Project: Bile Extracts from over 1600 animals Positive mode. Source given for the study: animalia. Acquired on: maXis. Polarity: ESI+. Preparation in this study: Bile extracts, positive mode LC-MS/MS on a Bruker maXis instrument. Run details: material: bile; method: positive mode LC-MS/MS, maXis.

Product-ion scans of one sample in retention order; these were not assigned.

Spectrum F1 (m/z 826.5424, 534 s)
124.9987 (34), 146.9811 (294), 158.9643 (26), 184.0732 (999), 185.0756 (57), 226.9515 (66), 335.2395 (26), 362.9166 (27), 469.3221 (29), 621.4249 (33), 621.4866 (35), 641.4371 (35), 643.3205 (30), 643.4676 (244), 644.4735 (126), 645.4789 (43), 760.5799 (25), 767.4166 (52), 767.4662 (85), 768.4690 (39), 824.5500 (23), 826.5370 (97)

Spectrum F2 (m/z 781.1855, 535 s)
146.9800 (11), 167.0552 (6), 184.0722 (77), 223.0578 (13), 225.0500 (8), 285.0059 (7), 287.0074 (6), 299.0596 (21), 300.0577 (13), 301.0609 (10), 355.0664 (23), 356.0707 (21), 357.0685 (15), 358.0664 (7), 359.0262 (21), 360.0277 (13), 361.0229 (10), 372.0947 (11), 373.0946 (12), 430.0862 (6), 599.4985 (6), 781.1859 (999)

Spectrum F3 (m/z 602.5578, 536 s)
175.1496 (26), 336.2931 (20), 350.2708 (26), 350.3162 (141), 351.3211 (21), 364.3201 (25), 532.3391 (34), 532.4662 (999), 533.4688 (348), 534.4742 (66), 568.5215 (35), 569.5141 (25), 570.5294 (644), 571.4501 (32), 571.5363 (284), 572.4627 (28), 572.5213 (43), 572.5560 (61), 600.5164 (44), 602.5582 (534)

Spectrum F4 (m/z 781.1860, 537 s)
146.9814 (17), 184.0727 (74), 223.0637 (14), 224.0606 (7), 225.0421 (10), 226.0404 (6), 285.0092 (14), 299.0589 (26), 300.0608 (17), 301.0502 (12), 355.0646 (26), 356.0659 (24), 357.0675 (23), 358.0656 (9), 359.0268 (18), 360.0218 (14), 361.0264 (12), 373.0876 (12), 430.0877 (7), 528.4697 (7), 777.5170 (6), 781.1841 (999)

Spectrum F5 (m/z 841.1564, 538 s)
146.9812 (15), 184.0729 (34), 206.1419 (10), 223.0623 (12), 225.0527 (11), 226.9523 (35), 299.0601 (24), 300.0593 (11), 301.0543 (14), 355.0699 (23), 356.0742 (15), 357.0644 (13), 361.0266 (14), 420.9934 (11), 430.0979 (12), 657.4698 (13), 699.5428 (11), 837.4910 (32), 838.5038 (33), 839.4793 (16), 839.5578 (12), 841.1536 (999)

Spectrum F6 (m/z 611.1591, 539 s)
135.0027 (20), 182.8979 (11), 200.9522 (167), 202.9701 (13), 223.0696 (32), 225.0511 (43), 226.0332 (25), 226.9479 (25), 227.0289 (11), 227.9465 (11), 270.9755 (26), 299.0634 (49), 300.0605 (13), 336.8795 (12), 355.0683 (26), 544.2726 (12), 582.4695 (11), 582.5370 (35), 608.4862 (11), 609.3585 (14), 609.4847 (24), 611.1610 (999)

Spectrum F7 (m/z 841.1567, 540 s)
146.9815 (36), 167.0562 (13), 184.0743 (55), 226.0409 (14), 226.9538 (40), 299.0643 (19), 300.0682 (22), 355.0701 (27), 356.0534 (17), 359.0298 (14), 360.0125 (16), 362.9254 (18), 420.9850 (15), 430.9167 (16), 699.5470 (19), 837.4982 (31), 838.4314 (13), 838.5012 (39), 839.4700 (16), 839.5657 (21), 839.6122 (15), 841.1563 (999)

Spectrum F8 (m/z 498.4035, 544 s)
101.0729 (16), 130.0943 (18), 147.1080 (16), 158.9624 (306), 159.9644 (23), 174.1067 (17), 188.0907 (17), 188.1205 (27), 190.0947 (15), 191.0647 (27), 191.0995 (63), 204.1206 (24), 226.9501 (215), 228.9527 (15), 253.2821 (15), 329.3098 (17), 354.3118 (16), 470.4097 (104), 471.3614 (18), 471.4174 (56), 472.4134 (20), 498.4006 (999)

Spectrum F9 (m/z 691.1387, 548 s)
184.0725 (33), 223.0629 (24), 224.0620 (10), 225.0450 (18), 226.0438 (6), 227.0400 (10), 281.0534 (5), 285.0110 (6), 286.0113 (5), 287.0086 (5), 299.0608 (29), 300.0606 (19), 301.0586 (17), 302.0564 (6), 355.0677 (14), 356.0684 (15), 357.0655 (20), 358.0661 (8), 359.0302 (6), 431.0866 (6), 691.1376 (999)

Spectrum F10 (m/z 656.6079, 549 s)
109.0987 (28), 261.2609 (19), 336.2762 (19), 336.3048 (22), 362.3208 (30), 376.3300 (113), 377.3251 (25), 378.3465 (106), 379.3457 (24), 404.3621 (30), 622.5705 (86), 623.5812 (23), 624.5795 (883), 625.5841 (381), 626.5870 (96), 654.5984 (89), 656.6097 (999)

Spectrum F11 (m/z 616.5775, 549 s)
216.9241 (73), 223.0681 (87), 336.2691 (80), 336.3075 (186), 350.2912 (84), 362.3134 (90), 364.3347 (270), 365.3178 (77), 546.4918 (652), 547.4697 (165), 548.4934 (163), 582.5232 (179), 583.4993 (74), 584.4178 (77), 584.4668 (90), 584.5577 (999), 585.5403 (415), 586.5694 (127), 598.5216 (98), 599.5638 (78), 614.5173 (850), 616.5726 (879)

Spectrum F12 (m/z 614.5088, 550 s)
96.0886 (37), 123.0838 (34), 123.1225 (55), 299.0616 (87), 336.2913 (62), 348.2858 (33), 350.3157 (64), 357.0483 (36), 364.3334 (87), 544.2551 (37), 546.4816 (354), 547.3825 (46), 547.4871 (114), 582.4667 (34), 582.5296 (81), 584.3824 (42), 584.5494 (249), 585.5629 (123), 611.1680 (48), 611.4761 (46), 612.5043 (58), 614.5150 (999)

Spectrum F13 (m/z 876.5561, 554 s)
146.9789 (143), 184.0734 (999), 185.0829 (61), 186.0709 (73), 220.1717 (46), 226.9633 (43), 386.2767 (45), 415.0468 (48), 497.7614 (39), 693.4686 (149), 694.4600 (70), 694.4919 (65), 695.4940 (61), 808.4840 (88), 809.4789 (39), 813.4833 (48), 817.4257 (67), 817.5015 (86), 818.4757 (75), 818.5131 (62), 876.5593 (46)

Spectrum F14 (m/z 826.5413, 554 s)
121.1050 (22), 136.0484 (29), 143.0712 (22), 146.9818 (230), 184.0224 (26), 184.0739 (999), 185.0770 (33), 224.1659 (21), 226.9655 (26), 278.1707 (21), 314.2629 (34), 326.1068 (27), 361.2637 (65), 385.2513 (30), 621.4735 (43), 622.4861 (27), 643.4729 (182), 643.6232 (22), 644.4714 (70), 645.4885 (23), 767.4766 (108), 768.4734 (56)

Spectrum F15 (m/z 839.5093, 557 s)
184.0402 (18), 184.0738 (165), 226.9470 (39), 301.0518 (26), 319.2236 (18), 356.0676 (29), 362.9291 (25), 559.2592 (14), 699.4979 (16), 699.5346 (18), 700.4838 (17), 700.5413 (15), 720.5605 (25), 743.5612 (14), 761.5581 (20), 835.5427 (15), 836.5303 (14), 836.5816 (23), 837.4183 (19), 837.5012 (29), 837.5552 (17), 839.5068 (999)

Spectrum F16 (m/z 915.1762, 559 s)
167.0577 (15), 184.0707 (18), 220.1667 (10), 223.0630 (47), 224.0513 (10), 225.0446 (16), 278.2012 (12), 299.0182 (10), 299.0616 (30), 300.0573 (19), 355.0633 (23), 356.0591 (20), 357.0733 (36), 429.0859 (13), 430.0828 (20), 432.0803 (10), 733.5309 (14), 855.1992 (11), 857.5283 (16), 912.6051 (14), 913.5095 (10), 915.1719 (999)

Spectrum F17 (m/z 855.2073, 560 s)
184.0724 (601), 185.0786 (30), 299.0562 (14), 355.0686 (21), 356.0705 (13), 357.0646 (18), 359.0271 (15), 855.2060 (999)

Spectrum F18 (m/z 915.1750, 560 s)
167.0501 (16), 184.0726 (11), 220.1708 (12), 223.0550 (12), 224.0627 (10), 225.0418 (13), 278.1813 (10), 299.0591 (29), 300.0576 (11), 301.0595 (14), 355.0722 (33), 356.0680 (25), 357.0669 (18), 359.0266 (19), 360.0118 (12), 429.0965 (14), 430.0818 (13), 431.0901 (11), 733.5301 (11), 911.6606 (13), 912.7314 (12), 915.1748 (999)

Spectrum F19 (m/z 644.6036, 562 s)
97.0993 (44), 264.2646 (136), 350.3159 (89), 362.3120 (53), 364.3299 (66), 378.3432 (107), 378.3763 (38), 379.3180 (47), 379.3439 (45), 392.3598 (50), 577.2822 (45), 610.5706 (190), 611.5677 (57), 612.5131 (132), 612.5795 (765), 613.4908 (41), 613.5880 (368), 614.5414 (68), 614.5837 (103), 642.4897 (55), 642.5865 (151), 644.6051 (999)

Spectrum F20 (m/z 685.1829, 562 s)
158.9657 (60), 184.0734 (62), 223.0636 (80), 225.0416 (166), 226.0437 (51), 285.0090 (45), 297.0822 (46), 299.0626 (112), 300.0573 (42), 318.1819 (141), 319.1748 (46), 359.0500 (47), 560.4977 (147), 561.5021 (109), 650.5211 (56), 682.4626 (64), 682.5811 (73), 682.6280 (56), 683.5037 (78), 683.5712 (78), 683.6422 (76), 685.1812 (999)

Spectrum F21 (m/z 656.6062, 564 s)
109.1041 (58), 226.9537 (51), 237.0836 (108), 249.9143 (42), 261.2412 (51), 336.2972 (91), 337.3064 (55), 362.3145 (52), 364.3315 (107), 376.3348 (107), 377.3384 (67), 378.3505 (207), 598.5602 (46), 622.5632 (97), 623.5815 (52), 624.5865 (999), 625.5256 (100), 625.5843 (361), 626.5815 (117), 654.5725 (78), 654.6002 (92), 656.6020 (987)

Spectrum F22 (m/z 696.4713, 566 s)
110.0299 (46), 216.9212 (75), 225.0398 (202), 226.0549 (41), 226.9538 (65), 251.1404 (44), 299.0699 (59), 349.2049 (50), 355.0663 (88), 359.0229 (48), 492.2978 (42), 560.4979 (999), 561.4166 (59), 561.4984 (227), 562.4547 (75), 562.5145 (114), 636.5225 (47), 693.1396 (165), 694.0183 (48), 694.0945 (63), 694.1445 (191), 694.5009 (55)

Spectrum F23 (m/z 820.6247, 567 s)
184.0710 (96), 216.9269 (42), 217.9344 (31), 224.0612 (33), 355.0657 (33), 421.1469 (31), 560.3950 (31), 637.4767 (31), 685.4565 (44), 719.5519 (45), 720.5583 (32), 737.4901 (45), 737.5639 (118), 738.4830 (30), 738.5633 (93), 739.5626 (44), 750.5513 (42), 817.5576 (39), 817.6456 (44), 818.5697 (59), 818.6544 (92), 820.6267 (999)

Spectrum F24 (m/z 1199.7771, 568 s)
226.9565 (13), 273.1797 (12), 352.9175 (12), 430.8977 (12), 563.2247 (18), 732.3193 (17), 732.4070 (20), 827.3920 (13), 844.5466 (14), 1197.7555 (14), 1199.7717 (999)

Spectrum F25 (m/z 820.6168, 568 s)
126.0065 (31), 146.9794 (35), 164.0095 (25), 184.0695 (279), 216.9081 (72), 223.0665 (25), 226.9524 (91), 626.5734 (27), 637.4712 (28), 659.5529 (32), 686.5315 (27), 697.4667 (27), 720.4688 (31), 720.5591 (34), 737.5348 (55), 737.5747 (64), 738.5526 (41), 762.4761 (26), 817.5674 (70), 818.5817 (32), 818.6530 (39), 820.6260 (999)

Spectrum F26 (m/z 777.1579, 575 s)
146.9796 (410), 158.9584 (64), 184.0738 (742), 185.0696 (84), 200.9525 (115), 216.9134 (75), 226.9386 (88), 232.9119 (66), 270.9775 (79), 283.2670 (64), 299.0557 (70), 336.9195 (147), 356.0562 (75), 574.5051 (67), 577.2807 (82), 593.4415 (200), 595.4622 (66), 717.4478 (112), 773.5897 (66), 774.5512 (66), 775.5698 (78), 777.1503 (999)

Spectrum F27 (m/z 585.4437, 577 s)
158.9632 (113), 176.0691 (38), 184.8866 (28), 216.9169 (53), 226.9494 (45), 252.2700 (36), 257.1389 (33), 264.2657 (111), 265.2668 (36), 266.2527 (28), 282.2859 (40), 315.9286 (30), 333.0989 (28), 484.3253 (28), 511.3748 (56), 512.3371 (66), 512.3779 (28), 529.3844 (81), 530.3945 (29), 582.5389 (28), 583.4564 (65), 585.4428 (999)

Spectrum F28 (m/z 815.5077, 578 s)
120.9649 (57), 146.9825 (51), 164.0080 (99), 184.0731 (41), 200.9527 (82), 226.9532 (86), 270.9772 (56), 285.0080 (28), 336.9141 (35), 650.5182 (30), 671.4928 (115), 672.4171 (35), 672.4980 (46), 721.5494 (32), 737.5709 (33), 739.5880 (45), 770.4907 (35), 812.1902 (41), 812.5200 (31), 813.4396 (58), 813.5039 (106), 815.5120 (999)

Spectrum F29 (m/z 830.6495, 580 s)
146.9806 (86), 158.9599 (47), 184.0728 (305), 216.9234 (69), 226.9529 (194), 552.2402 (39), 560.2372 (39), 605.5560 (39), 643.4802 (71), 644.4789 (94), 645.4297 (42), 645.4929 (76), 647.5083 (38), 767.4615 (39), 768.4778 (40), 827.0410 (85), 827.1254 (192), 827.5402 (42), 828.1163 (222), 828.6223 (37), 829.1001 (152), 830.6494 (999)

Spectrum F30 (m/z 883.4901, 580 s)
184.0679 (69), 200.9402 (43), 216.9098 (39), 223.0643 (58), 226.9249 (35), 226.9540 (112), 240.0957 (31), 264.1672 (34), 336.9252 (81), 404.9082 (67), 420.8619 (31), 430.8875 (34), 517.3843 (31), 813.4865 (35), 815.3214 (37), 815.5102 (999), 816.5109 (320), 817.5178 (163), 818.5154 (68), 820.5470 (36), 880.5786 (32), 881.6353 (81)

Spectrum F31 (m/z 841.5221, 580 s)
158.9662 (107), 184.0696 (71), 226.9106 (74), 226.9541 (396), 227.9544 (80), 234.0891 (49), 270.9550 (48), 270.9785 (49), 291.1891 (51), 294.9390 (47), 336.9234 (70), 362.9278 (91), 430.9188 (75), 589.4559 (52), 655.6276 (48), 702.6122 (65), 718.4605 (50), 776.5389 (58), 838.1730 (116), 839.4847 (174), 839.6663 (59), 841.5215 (999)

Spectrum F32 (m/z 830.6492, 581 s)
146.9818 (118), 158.9646 (75), 184.0705 (304), 200.9565 (61), 216.9257 (50), 226.9509 (134), 560.2715 (53), 643.4717 (111), 644.4318 (68), 644.4741 (109), 645.4597 (63), 647.5049 (60), 767.4844 (66), 827.0723 (66), 827.1219 (117), 827.5431 (49), 828.1108 (157), 828.5465 (49), 828.6439 (61), 829.0573 (65), 829.1098 (57), 830.6456 (999)

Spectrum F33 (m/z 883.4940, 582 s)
184.0708 (98), 200.9501 (53), 226.9467 (124), 270.9767 (45), 319.2198 (27), 336.9201 (78), 404.8909 (33), 614.4481 (28), 629.4060 (27), 813.4882 (77), 814.5002 (39), 815.3125 (35), 815.3619 (72), 815.5101 (999), 816.5051 (341), 817.5093 (151), 818.5212 (60), 820.5704 (37), 879.6499 (32), 881.5599 (29), 881.5905 (36), 881.7844 (29)

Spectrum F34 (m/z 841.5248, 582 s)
164.0085 (56), 183.7792 (37), 184.0776 (41), 200.9538 (120), 226.8987 (49), 226.9507 (588), 227.9501 (41), 270.9719 (42), 336.9250 (53), 362.9205 (97), 430.9019 (54), 527.4443 (39), 566.8992 (55), 585.4562 (40), 593.4253 (50), 664.6155 (50), 665.6214 (36), 838.6278 (49), 839.4279 (41), 839.5168 (249), 839.6793 (58), 841.5165 (999)

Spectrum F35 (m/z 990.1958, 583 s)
223.0589 (63), 224.0649 (41), 225.0587 (31), 226.9484 (24), 239.0929 (23), 270.9764 (28), 299.0579 (61), 302.0407 (38), 355.0626 (93), 356.0660 (36), 357.0604 (31), 359.0281 (32), 362.0156 (25), 431.0125 (24), 431.0846 (25), 432.0862 (32), 582.8842 (25), 866.6176 (28), 930.2333 (23), 986.7114 (27), 987.8062 (24), 990.1935 (999)

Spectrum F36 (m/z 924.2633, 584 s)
167.0547 (155), 223.0604 (206), 225.0348 (91), 226.9495 (110), 285.0064 (200), 297.0838 (88), 299.0576 (339), 301.0453 (102), 303.0148 (120), 355.0061 (83), 355.0666 (999), 356.0619 (263), 357.0794 (102), 359.0222 (379), 359.9798 (95), 360.0171 (105), 371.1004 (318), 372.0931 (106), 373.0737 (218), 429.0903 (355), 430.0930 (183), 445.1088 (104)

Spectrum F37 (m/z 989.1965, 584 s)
223.0620 (64), 224.0639 (18), 225.0429 (18), 225.0594 (18), 226.9520 (50), 281.0545 (26), 284.9856 (21), 299.0620 (123), 301.0357 (21), 301.0589 (27), 355.0697 (94), 356.0708 (36), 357.0628 (45), 359.0307 (43), 361.0344 (21), 373.0797 (32), 429.0884 (63), 430.0854 (35), 430.9018 (20), 431.0861 (22), 987.2340 (20), 989.1952 (999)

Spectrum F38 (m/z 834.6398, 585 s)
151.1525 (44), 158.9656 (129), 167.9785 (94), 184.0493 (100), 184.0732 (202), 200.9540 (46), 226.9492 (433), 362.9257 (86), 430.9115 (50), 506.2548 (72), 552.2305 (48), 651.5633 (46), 693.4853 (50), 774.5595 (44), 830.5048 (58), 830.5891 (99), 830.6619 (106), 831.4439 (58), 831.6579 (168), 832.4955 (56), 832.6204 (137), 834.6423 (999)

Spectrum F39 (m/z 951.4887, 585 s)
158.9659 (109), 226.9213 (102), 226.9477 (291), 270.9777 (90), 290.0359 (82), 326.0604 (112), 336.9099 (78), 359.0327 (66), 404.9122 (51), 467.0959 (61), 507.1228 (63), 541.1021 (114), 542.1322 (76), 670.4923 (50), 813.5229 (49), 815.5067 (999), 816.5180 (408), 816.6470 (70), 817.5486 (164), 883.4821 (51), 949.7079 (62), 951.4954 (62)

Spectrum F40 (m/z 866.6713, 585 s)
95.0877 (33), 146.9801 (29), 158.9626 (48), 176.0018 (27), 184.0773 (42), 200.9522 (31), 216.9120 (34), 218.9102 (27), 226.9482 (96), 278.1860 (99), 388.8509 (39), 449.1862 (27), 568.5010 (28), 584.3060 (28), 617.4523 (43), 796.2041 (34), 808.4338 (34), 808.4887 (30), 808.6324 (58), 863.5060 (43), 864.5488 (46), 866.6714 (999)

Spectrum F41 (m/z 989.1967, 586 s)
158.9658 (17), 167.0544 (21), 223.0624 (59), 224.0533 (26), 225.0377 (38), 226.9254 (20), 226.9484 (41), 239.0951 (40), 299.0601 (74), 300.0650 (26), 301.0514 (45), 336.8802 (18), 355.0709 (99), 356.0662 (52), 357.0683 (73), 359.0251 (32), 415.0307 (25), 429.0940 (55), 430.1100 (26), 431.0921 (31), 986.5137 (18), 989.1999 (999)

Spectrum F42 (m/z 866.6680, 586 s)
146.9739 (49), 164.9898 (38), 184.0639 (52), 226.9474 (139), 278.1897 (45), 315.0226 (35), 336.9207 (34), 362.9311 (40), 537.3383 (36), 568.6466 (34), 666.4930 (35), 667.4600 (54), 726.5628 (35), 797.4968 (40), 800.5153 (44), 808.4404 (50), 808.6134 (47), 809.5677 (67), 863.5288 (40), 864.5073 (102), 864.5744 (55), 866.6687 (999)

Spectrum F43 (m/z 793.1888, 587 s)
158.9650 (238), 184.0729 (107), 216.9123 (81), 226.9199 (81), 226.9514 (262), 355.0741 (64), 505.1263 (83), 649.5240 (390), 650.5245 (118), 656.5523 (65), 673.5718 (70), 695.5533 (146), 713.4975 (142), 713.5673 (528), 714.5798 (220), 725.5367 (107), 726.5346 (75), 790.4806 (127), 791.5479 (107), 791.6002 (77), 791.6488 (66), 793.1852 (999)

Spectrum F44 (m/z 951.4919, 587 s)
158.9601 (64), 164.0107 (62), 200.9526 (125), 216.9234 (93), 226.9486 (384), 270.9750 (70), 290.0266 (83), 326.0649 (197), 404.9031 (86), 472.9059 (94), 474.9216 (75), 541.1166 (57), 676.5906 (138), 814.5093 (82), 815.3798 (56), 815.5084 (999), 816.5163 (525), 816.6237 (66), 817.3875 (74), 817.5229 (207), 818.4997 (64), 951.5035 (81)

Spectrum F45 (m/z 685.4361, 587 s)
652.6129 (9), 685.4354 (999)

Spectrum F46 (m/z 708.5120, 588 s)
184.0737 (64), 200.9638 (74), 439.2112 (188), 495.0931 (47), 495.2644 (999), 496.2701 (368), 497.2764 (50), 551.2072 (66), 551.3341 (960), 552.3326 (596), 553.3293 (49), 607.2654 (51), 607.3922 (759), 608.3915 (394), 609.4073 (67), 663.3849 (95), 663.4581 (525), 664.3620 (53), 664.3938 (88), 664.4629 (255), 665.4747 (80), 706.6251 (47)

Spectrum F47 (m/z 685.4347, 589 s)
685.4340 (999)

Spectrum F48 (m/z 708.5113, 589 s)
184.0670 (52), 200.9528 (45), 226.9487 (43), 383.1405 (46), 439.2047 (154), 440.2060 (82), 495.1382 (56), 495.2663 (959), 496.2056 (44), 496.2733 (329), 551.3248 (999), 552.2332 (42), 552.3303 (279), 553.3295 (49), 607.3091 (107), 607.3919 (702), 608.3924 (496), 609.4025 (86), 663.3706 (48), 663.4518 (356), 664.4488 (198), 665.4509 (67)

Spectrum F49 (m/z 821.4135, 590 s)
153.1458 (24), 158.9673 (25), 174.9505 (23), 184.0738 (54), 200.9496 (28), 226.9557 (44), 643.4743 (39), 685.2412 (50), 685.4357 (999), 686.3443 (45), 686.4347 (512), 687.4365 (112), 688.4463 (27), 726.4587 (28), 739.5961 (46), 740.5780 (50), 817.5198 (48), 818.4062 (27), 818.5058 (50), 818.6148 (74), 818.6645 (85), 819.6581 (90)

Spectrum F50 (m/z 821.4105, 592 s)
146.9837 (77), 158.9640 (108), 184.0678 (82), 226.9477 (153), 639.6022 (80), 643.4698 (95), 685.2957 (157), 685.3656 (299), 685.4362 (999), 686.4337 (492), 687.4216 (111), 722.5873 (90), 739.5422 (84), 739.5874 (79), 817.5084 (215), 817.5738 (68), 817.6237 (75), 818.4946 (119), 818.6426 (881), 819.3975 (72), 819.6108 (247), 819.6577 (779)

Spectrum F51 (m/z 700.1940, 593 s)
158.9272 (80), 158.9635 (359), 167.0395 (117), 184.0740 (311), 225.0388 (283), 226.9096 (94), 226.9509 (999), 237.0760 (357), 238.0812 (178), 239.0913 (141), 285.0049 (97), 299.0466 (120), 341.0122 (123), 355.0597 (216), 357.0692 (87), 359.0291 (427), 359.9912 (97), 361.0310 (120), 362.9221 (105), 429.0917 (263), 430.0902 (84), 633.4747 (86)

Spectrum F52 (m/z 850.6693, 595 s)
146.9792 (134), 158.9614 (49), 184.0737 (431), 187.0907 (61), 190.0999 (53), 203.0585 (56), 216.9232 (210), 218.9192 (79), 226.9477 (138), 588.5411 (59), 602.2924 (65), 669.4815 (130), 685.4277 (91), 686.4303 (59), 782.5337 (80), 793.4711 (81), 847.6542 (158), 848.4860 (51), 848.6058 (107), 848.6602 (310), 849.1476 (64), 850.6695 (999)

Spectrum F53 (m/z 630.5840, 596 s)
111.0900 (59), 158.9668 (151), 223.0331 (65), 226.9485 (190), 264.2645 (70), 295.3011 (65), 336.2325 (70), 350.3186 (212), 378.3268 (70), 378.3535 (76), 379.3136 (69), 563.4630 (67), 596.5581 (137), 597.5422 (86), 598.4578 (90), 598.5627 (999), 599.5666 (470), 600.5707 (99), 627.4844 (80), 628.4613 (126), 628.5743 (111), 630.5930 (755)

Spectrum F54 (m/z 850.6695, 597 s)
146.9786 (253), 158.9625 (76), 184.0722 (363), 190.1291 (68), 200.9438 (70), 216.9190 (108), 226.9502 (101), 430.9068 (57), 647.5119 (64), 669.4672 (170), 670.4833 (102), 685.4284 (55), 782.4760 (60), 784.4838 (62), 793.4625 (74), 793.4997 (72), 846.5608 (64), 846.6584 (116), 847.6514 (99), 848.4846 (76), 848.6664 (999), 850.6732 (961)

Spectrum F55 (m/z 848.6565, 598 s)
146.9814 (35), 158.9603 (26), 200.9571 (18), 216.8970 (24), 216.9221 (47), 226.9500 (62), 299.0269 (20), 299.0616 (50), 663.4200 (21), 666.4809 (18), 669.4779 (23), 685.4379 (22), 711.5319 (25), 718.4486 (22), 777.5232 (24), 778.5232 (20), 844.6601 (32), 845.1645 (22), 845.6913 (24), 846.6415 (29), 847.1150 (24), 848.6642 (999)

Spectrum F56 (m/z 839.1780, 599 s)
223.0617 (64), 225.0455 (48), 226.9497 (147), 285.0109 (39), 299.0612 (114), 300.0578 (43), 301.0535 (43), 355.0695 (115), 356.0700 (85), 357.0635 (91), 358.0715 (39), 359.0073 (52), 360.0162 (26), 361.0276 (31), 362.9283 (50), 371.0978 (32), 373.0991 (40), 429.0851 (24), 430.0882 (23), 430.9198 (26), 702.6130 (27), 839.1760 (999)

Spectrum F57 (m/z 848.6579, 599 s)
146.9840 (24), 158.9636 (15), 216.9225 (20), 226.9525 (33), 227.0301 (11), 299.0699 (16), 336.9176 (12), 355.0753 (25), 357.0618 (10), 380.9474 (13), 669.5034 (18), 784.4913 (10), 793.4576 (10), 844.6349 (12), 844.6917 (12), 845.1440 (12), 845.1904 (28), 846.1384 (13), 846.1816 (19), 846.5740 (25), 846.6624 (40), 848.6573 (999)

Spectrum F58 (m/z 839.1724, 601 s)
167.0571 (14), 223.0605 (48), 224.0645 (13), 225.0518 (32), 226.9486 (58), 285.0085 (32), 286.0114 (19), 299.0596 (67), 300.0614 (38), 301.0520 (46), 355.0675 (78), 356.0692 (75), 357.0642 (68), 358.0662 (23), 359.0288 (38), 361.0213 (42), 362.9229 (24), 371.0969 (18), 372.0977 (16), 373.0748 (22), 432.0830 (13), 839.1735 (999)

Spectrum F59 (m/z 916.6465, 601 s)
101.0709 (26), 158.9634 (35), 216.9218 (26), 226.9538 (79), 596.4446 (21), 669.4741 (29), 845.5530 (26), 846.6426 (28), 848.3959 (38), 848.4880 (71), 848.6541 (999), 849.4772 (28), 849.6646 (577), 850.5018 (26), 850.6497 (169), 851.5999 (23), 851.6534 (54), 870.6333 (25)

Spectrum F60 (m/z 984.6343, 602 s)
158.9597 (29), 200.9548 (25), 206.0171 (22), 216.9264 (26), 226.9522 (127), 299.0648 (30), 356.0516 (34), 360.0376 (23), 418.9881 (24), 472.9101 (34), 781.5508 (35), 781.6116 (23), 848.4111 (28), 848.5570 (160), 848.6546 (999), 849.4922 (29), 849.6635 (522), 850.5356 (28), 850.6680 (130), 851.7000 (35), 852.5486 (37), 870.6407 (22)

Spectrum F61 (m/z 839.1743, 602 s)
223.0625 (32), 224.0661 (11), 225.0448 (21), 226.9486 (21), 285.0091 (24), 299.0614 (47), 300.0608 (25), 301.0570 (25), 355.0669 (72), 356.0658 (45), 357.0663 (44), 358.0703 (13), 359.0310 (16), 360.0237 (14), 361.0225 (15), 371.0971 (25), 372.0941 (17), 373.0910 (20), 374.0883 (11), 429.0829 (12), 431.0741 (9), 839.1753 (999)

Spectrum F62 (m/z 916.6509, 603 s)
101.0717 (24), 158.9621 (26), 226.9494 (53), 848.4591 (23), 848.5632 (152), 848.6620 (999), 849.6605 (493), 850.5603 (21), 850.6606 (170), 851.6635 (61), 852.5891 (21), 870.6443 (49), 913.6091 (21), 913.6995 (21), 915.1165 (27)

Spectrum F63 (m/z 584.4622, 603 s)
109.1017 (38), 114.0539 (999), 115.0617 (96), 156.0699 (110), 156.0999 (906), 157.1039 (55), 158.9643 (38), 165.0888 (868), 166.0962 (117), 175.9485 (35), 205.1225 (76), 226.9461 (84), 282.2964 (49), 315.2485 (35), 429.3472 (64), 581.5121 (34)
